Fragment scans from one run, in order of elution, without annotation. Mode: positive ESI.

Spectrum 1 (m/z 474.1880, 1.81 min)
vs [>50%]: 327.1129
s [20-50%]: 385.2160
m [5-20%]: 157.1351 167.0690 177.0877 182.0287 186.8354 200.0655 287.2802 298.8899 299.1272 302.1472 328.1102 328.1382 345.1356 359.1151 361.2756 394.3102 401.2742 441.2325
w [<5%]: 406.8300

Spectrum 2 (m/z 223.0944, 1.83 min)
vs [>50%]: 160.0975
s [20-50%]: 99.0547 139.1113 141.9583 165.0917 205.0147 205.1248 223.0961
m [5-20%]: 112.0758 145.1007 159.9721

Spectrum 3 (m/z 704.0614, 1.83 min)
vs [>50%]: 644.0049
s [20-50%]: 500.3257
m [5-20%]: 309.9417 323.1899 423.9781 479.3036 486.2783 487.3007 546.8450 562.0204 574.0925 622.1671 645.0134 689.3256

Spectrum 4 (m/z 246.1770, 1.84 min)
vs [>50%]: 132.1043 187.1003 231.1640
s [20-50%]: 218.9538 219.0549 230.0660

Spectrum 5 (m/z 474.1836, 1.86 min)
vs [>50%]: 327.1240 328.1231
m [5-20%]: 208.0840 209.0865 222.0317 270.1938 272.9755 278.9179 299.1335 327.0829 342.1038 352.1508 457.2672 472.2645
w [<5%]: 329.0718

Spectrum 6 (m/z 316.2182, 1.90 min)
vs [>50%]: 83.0848 85.1050 123.1202 216.1221 265.1762 268.0896 279.2422 297.1867 299.1534 299.2708

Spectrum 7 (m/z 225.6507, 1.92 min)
vs [>50%]: 160.0971
s [20-50%]: 112.0760 129.0997
m [5-20%]: 95.0803 100.0736 110.0631 111.0805 113.0863 113.9702 119.0905 128.0882 128.9769 129.1223 142.0872 144.0796 163.1014 183.1363
w [<5%]: 127.0854

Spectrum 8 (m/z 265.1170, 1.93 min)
vs [>50%]: 122.0712 265.1158
s [20-50%]: 144.0499
m [5-20%]: 113.0644 135.0825 210.1098 224.1012 247.1290
w [<5%]: 122.1639 189.1813

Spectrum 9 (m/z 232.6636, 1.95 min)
vs [>50%]: 143.1177
s [20-50%]: 118.0868 124.0835 160.0943 163.1126
m [5-20%]: 100.0789 109.0252 112.0739 113.0771 126.0947 159.0116 161.1022 164.1144 179.1158 190.9622 198.1284 199.1392 205.1199 217.1008
w [<5%]: 125.1079

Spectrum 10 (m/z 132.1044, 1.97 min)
vs [>50%]: 86.0978 132.1047
m [5-20%]: 87.1660 113.9711

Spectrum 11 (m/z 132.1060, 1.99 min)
vs [>50%]: 86.1000 132.1036
m [5-20%]: 113.9629
w [<5%]: 87.2258

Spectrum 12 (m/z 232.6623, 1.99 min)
vs [>50%]: 143.1210 160.0986
s [20-50%]: 98.0636 100.0800 108.0802 112.0694 124.0771 126.0945 141.1082 142.0840 151.1497 161.0997 205.0147 224.1388
m [5-20%]: 99.0711 160.8355 167.1035 170.0553 183.0626 189.0071

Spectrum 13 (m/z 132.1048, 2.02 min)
vs [>50%]: 86.0971 132.1042
w [<5%]: 123.3800

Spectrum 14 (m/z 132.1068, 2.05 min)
vs [>50%]: 86.0972 113.9651
s [20-50%]: 97.1007

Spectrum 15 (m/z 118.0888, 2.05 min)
vs [>50%]: 118.0878
w [<5%]: 109.9000

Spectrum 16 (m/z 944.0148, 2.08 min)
vs [>50%]: 116.9108 169.1231 221.1114 308.1408 322.2386 323.2075 348.8785 472.9060 534.0912 554.2665 582.9600 608.0040 664.0599 732.9276 779.1788 789.9990 801.0180 905.4987 908.2270
s [20-50%]: 342.1133 349.0973 512.1190 556.0900 598.6968 630.0808 643.9984 756.0330 767.3524

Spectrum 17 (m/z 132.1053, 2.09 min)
vs [>50%]: 86.0964
s [20-50%]: 104.0498

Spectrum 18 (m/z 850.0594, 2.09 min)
vs [>50%]: 807.9978
s [20-50%]: 809.0093
m [5-20%]: 215.9648 227.9264 249.8960 258.9692 319.9369 333.9543 359.9580 409.8386 451.9532 468.1363 472.9594 512.1146 513.1133 530.9185 532.6329 563.9827 644.0517 675.9404 675.9949 688.0878 694.0059 695.9885 751.0828 800.3152 800.7614 808.9117

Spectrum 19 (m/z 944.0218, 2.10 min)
vs [>50%]: 191.0350 326.1557 379.8649 473.2654 486.2929 512.1202 513.0988 622.0454 647.9972 698.0352 715.0283 830.1191 847.0050 898.7382
s [20-50%]: 327.1157 474.1855 475.1774 505.0343 620.9471 637.8879 693.9991 861.0016 881.9460
m [5-20%]: 323.1432 572.9697 683.0649

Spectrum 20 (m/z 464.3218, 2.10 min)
vs [>50%]: 322.1991
s [20-50%]: 160.1003 281.1422 285.1592 288.1902 296.8580 444.2172 462.2212
m [5-20%]: 191.0379 262.8944 319.3314 324.2002 424.8456
w [<5%]: 143.0882 299.0702

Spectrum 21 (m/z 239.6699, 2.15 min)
vs [>50%]: 160.0981
s [20-50%]: 96.0830 100.0728 142.0867 157.1331
m [5-20%]: 82.0686 111.0953 112.1012 163.1078 181.1203 223.2043

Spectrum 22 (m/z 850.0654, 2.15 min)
vs [>50%]: 807.9955
s [20-50%]: 809.0109
m [5-20%]: 160.0958 169.1295 181.0620 236.9545 258.9662 277.9535 279.9898 301.9408 398.0379 462.2949 469.1138 484.0465 512.7189 523.9528 532.0468 534.8329 543.9556 552.0984 583.9691 644.0016 655.9449 655.9716 656.1138 663.1809 675.9744 676.9786

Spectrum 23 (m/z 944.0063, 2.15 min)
vs [>50%]: 223.0960 267.1222 296.9408 323.1925 658.0615 890.1483 934.0425 940.9774
s [20-50%]: 322.9643 399.0402 402.0728 403.1019 433.0463 493.1345 518.2666 537.8170 573.9331 608.0331 726.4431 835.1055 941.4630
m [5-20%]: 299.0786 368.4568 690.2703

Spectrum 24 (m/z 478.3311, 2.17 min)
vs [>50%]: 157.1375
s [20-50%]: 161.1018 260.1104 302.2188
m [5-20%]: 234.0094 249.0699 283.0714 319.2200 322.1816 323.2085 461.2993 462.3039 478.3259
w [<5%]: 187.0735 431.7619

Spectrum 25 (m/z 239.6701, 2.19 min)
vs [>50%]: 139.1226 160.0965
s [20-50%]: 126.0947 157.1366 163.1091
m [5-20%]: 82.0609 86.1007 100.0746 115.0950 142.0835 187.1007 193.0028 193.0672 195.1230 205.1296 221.1166 223.1313
w [<5%]: 126.1579 127.8340 181.0713

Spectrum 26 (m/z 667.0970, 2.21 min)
vs [>50%]: 622.0422
s [20-50%]: 282.1045 313.1912 623.0637
m [5-20%]: 283.0185 292.9189 292.9879 340.8869 350.1288 351.9627 391.9814 394.9606 405.8759 411.9992 415.0198 443.0531 476.1223 477.9827 567.1802 588.2910 621.9525
w [<5%]: 390.0085

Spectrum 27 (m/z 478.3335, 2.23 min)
vs [>50%]: 157.1353 160.1007 322.1945
s [20-50%]: 114.0938 127.0920 224.8674 323.1853 359.2470 461.2989
m [5-20%]: 109.0894 140.1244 292.9346 324.7945 344.2291 356.7888 471.1132
w [<5%]: 194.9957 303.2177

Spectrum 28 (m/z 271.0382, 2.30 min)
vs [>50%]: 156.0114
m [5-20%]: 108.0447 157.0169
w [<5%]: 92.0526 158.0090

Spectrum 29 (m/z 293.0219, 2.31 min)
vs [>50%]: 138.0568 145.1056 160.0952 249.1340 291.1891

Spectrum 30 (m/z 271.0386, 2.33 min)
vs [>50%]: 156.0100
s [20-50%]: 108.0457
m [5-20%]: 92.0510 157.0099
w [<5%]: 116.0351 158.0078

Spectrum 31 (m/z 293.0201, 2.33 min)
vs [>50%]: 207.1503 233.0905 269.0038 291.1492

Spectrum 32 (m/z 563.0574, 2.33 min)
vs [>50%]: 293.0156
m [5-20%]: 211.1417 232.0988 271.0292 278.8396 290.0554 294.0044 295.1306 295.2017 311.0158 322.2068 365.3358 390.8213 424.8686 463.1014 465.2692 513.5702
w [<5%]: 160.0754 293.2943

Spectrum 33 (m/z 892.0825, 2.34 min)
vs [>50%]: 621.9850 622.0370
s [20-50%]: 156.0084 271.0504 623.0093
m [5-20%]: 156.0780 177.0606 269.1176 269.9349 271.0202 272.0111 272.0466 274.0081 290.9848 292.9981 309.0158 314.9608 387.9674 468.8412 477.9659 486.2669 500.3197 535.8400 539.9959 541.0045 558.0153 623.0646 637.9257

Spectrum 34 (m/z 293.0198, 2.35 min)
vs [>50%]: 127.1434 157.1032 187.1057 202.1065

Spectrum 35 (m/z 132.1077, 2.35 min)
vs [>50%]: 86.1001
m [5-20%]: 86.2039

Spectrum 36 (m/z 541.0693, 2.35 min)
vs [>50%]: 271.0294
s [20-50%]: 156.0135 272.0352
m [5-20%]: 157.0172 160.0983 163.1105 198.0816 272.1164 273.0376 281.1397 293.0056 314.9529 451.0595 455.9864 457.0611 478.3502 510.0016
w [<5%]: 243.9288 437.0141 464.2907 489.4786 498.4973

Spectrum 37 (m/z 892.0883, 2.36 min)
vs [>50%]: 271.0320 622.0330
m [5-20%]: 156.0120 207.0860 245.9402 248.9117 270.9247 270.9848 272.0244 272.0424 273.0305 321.0697 322.1932 368.9979 393.9598 478.0278 539.9982 540.0338 541.0154 562.9895 579.0059 580.0470 621.9615 623.0215 623.0782 674.3302 683.2078 860.9115

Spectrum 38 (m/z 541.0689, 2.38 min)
vs [>50%]: 271.0338
s [20-50%]: 156.0074
m [5-20%]: 126.0915 144.1255 155.9666 157.0137 160.1011 267.1180 270.1769 272.0335 273.0252 293.0053 308.9809 322.1956 328.9711 465.3054 480.4656 486.5732
w [<5%]: 137.0456 293.1380 325.9838 377.9803 453.9575 467.0620 475.9708 476.3043 498.4971 531.0031

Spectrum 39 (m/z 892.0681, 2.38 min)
vs [>50%]: 622.0280
s [20-50%]: 271.0325
m [5-20%]: 156.0128 269.9305 273.0206 288.9248 475.9929 540.0096 558.0204 623.0405 663.0962
w [<5%]: 227.9254 252.9267 270.0187 272.0371 293.0154 295.0074 351.9538 393.9555 457.9877 496.0113 541.0226 602.0354 606.9914 622.1434 674.6220 738.0545 843.9478

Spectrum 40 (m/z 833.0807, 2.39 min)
vs [>50%]: 293.0143
m [5-20%]: 294.0162 295.0119 563.0395
w [<5%]: 311.0258 565.0380

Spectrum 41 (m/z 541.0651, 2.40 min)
vs [>50%]: 271.0322
s [20-50%]: 156.0111
m [5-20%]: 272.0344 273.0306
w [<5%]: 92.0465 108.0433 116.0272 157.0102 227.0865 269.1323 334.9978 498.4911

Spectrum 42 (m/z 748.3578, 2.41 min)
vs [>50%]: 322.2037 478.3292
s [20-50%]: 157.1209 157.1382 479.3201
m [5-20%]: 140.1165 160.1024 163.0914 180.0654 195.9708 261.0262 271.0425 293.0126 295.0240 303.1578 308.9590 313.0565 348.9666 456.8997 461.3061 474.9750 478.0823 480.3623 518.0163 521.0017 600.9734 621.1060 730.9051

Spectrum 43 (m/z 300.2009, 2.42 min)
vs [>50%]: 167.1039 193.1367
s [20-50%]: 88.0768 125.0626 184.1373 202.0879 202.1157 209.1400 216.1166 243.1356 245.1385 247.1504 275.2582 280.9941 281.1667
m [5-20%]: 231.9883

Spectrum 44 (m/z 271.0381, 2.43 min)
vs [>50%]: 156.0122
m [5-20%]: 92.0490 108.0451 177.9764
w [<5%]: 109.0456 118.0206 126.0908 157.0092 158.0085 193.9926 219.1731

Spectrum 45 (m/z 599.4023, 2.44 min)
vs [>50%]: 599.3968
s [20-50%]: 179.0903 184.1750 260.1136 539.2398 594.1850
m [5-20%]: 310.0450 336.0342 341.9429 385.2734 455.0458 463.1272 464.3043 492.0169 539.9901 584.7395
w [<5%]: 477.0046

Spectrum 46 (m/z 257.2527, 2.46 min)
vs [>50%]: 155.9965 257.2538
s [20-50%]: 149.1361 205.1616 218.9508
m [5-20%]: 196.0132

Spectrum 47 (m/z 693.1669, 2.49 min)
vs [>50%]: 322.1958
s [20-50%]: 126.0886 143.1168 160.1004 250.9242 323.2001 565.9658 622.0175 656.9887
m [5-20%]: 243.0930 246.0686 288.1678 293.0042 321.9359 324.2025 396.0215 398.2523 399.1466 410.9771 421.1628 447.2775 464.3164 477.9899 549.9694 558.0234 589.9832 657.9806 690.7836

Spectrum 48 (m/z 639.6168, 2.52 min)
vs [>50%]: 612.6205 612.9571 613.3000 613.9695
s [20-50%]: 129.1082 136.0815 241.0858 250.0899 293.8969 432.2250 478.3270 564.2328 590.7396 597.5803 599.2775 613.6166 617.4404
m [5-20%]: 137.0781 228.0826 409.1276 431.0407 454.8497 544.3477 566.0030 568.2330 613.0337 617.5602 618.3771

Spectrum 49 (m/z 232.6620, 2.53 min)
vs [>50%]: 143.1190
s [20-50%]: 100.0773 112.0798 125.1065 126.0951 163.1083
m [5-20%]: 98.0685 113.9654 118.0836 121.0593 141.1006 142.0907 144.1260 160.0970 161.1008 205.1254 215.0062 230.9800 231.1454
w [<5%]: 131.1502

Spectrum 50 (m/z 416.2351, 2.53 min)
vs [>50%]: 202.1032 216.1171
s [20-50%]: 99.9933 238.0386 255.1556 295.1494 398.1616
m [5-20%]: 170.0419 186.0993 282.8831 284.1656

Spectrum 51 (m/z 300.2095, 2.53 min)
vs [>50%]: 97.1028 206.0524 211.9833 245.9679 247.2369 255.1379 265.0295 265.1407 279.0110
s [20-50%]: 139.1304 205.1934 209.8691 216.2157 298.2594

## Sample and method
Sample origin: Homo sapiens
Instrument: maXis
Preparation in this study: Extraction followed a lab SOP for saliva extraction; LC-MS/MS on a maXis instrument.
Study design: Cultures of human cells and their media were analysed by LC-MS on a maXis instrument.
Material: cell culture
Method: maXis
Title: Human cell cultures
